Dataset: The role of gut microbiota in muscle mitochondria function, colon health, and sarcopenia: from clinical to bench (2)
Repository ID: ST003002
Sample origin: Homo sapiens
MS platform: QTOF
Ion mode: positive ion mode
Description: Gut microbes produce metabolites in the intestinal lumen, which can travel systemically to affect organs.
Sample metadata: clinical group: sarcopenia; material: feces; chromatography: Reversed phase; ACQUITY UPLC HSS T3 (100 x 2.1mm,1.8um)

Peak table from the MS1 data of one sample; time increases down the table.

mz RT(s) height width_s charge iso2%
347.076 235 3.5e2 3 - -
339.188 236 9.9e2 3 - -
293.136 236 5.9e2 33 - -
323.184 236 4.3e2 36 - -
311.183 236 4.2e2 2 - -
299.146 236 3.7e2 17 - -
426.152 236 3.6e2 3 - -
507.254 236 2.7e2 2 - -
183.101 237 7.5e2 25 - -
225.148 237 5.3e2 48 - -
155.107 237 5.2e2 29 - -
311.146 237 1.1e3 3 - -
223.132 237 9.7e2 41 - -
401.723 237 7.9e2 2 - -
253.143 237 7.7e2 25 - -
399.247 237 7.0e2 3 - -
126.091 237 6.2e2 4 - -
337.165 237 5.0e2 15 - -
363.130 237 4.0e2 4 - -
271.154 237 3.9e2 9 - -
442.233 237 3.4e2 5 - -
99.044 238 6.5e2 51 - -
257.130 238 4.7e2 2 - -
107.049 238 3.0e2 4 - -
230.073 238 7.3e2 4 - -
455.171 238 4.9e2 3 - -
269.101 238 4.8e2 5 - -
281.175 239 6.3e2 34 - -
451.163 239 5.3e2 2 - -
511.217 239 5.1e2 2 - -
180.102 239 3.9e2 3 - -
93.070 239 3.4e2 25 - -
175.028 239 3.0e2 7 - -
379.249 239 6.7e2 2 - -
384.205 239 3.2e2 2 - -
151.075 239 2.5e2 9 - -
745.417 240 1.2e3 3 - -
381.726 240 4.4e2 2 - -
192.102 240 3.8e2 3 - -
349.175 240 3.7e2 4 - -
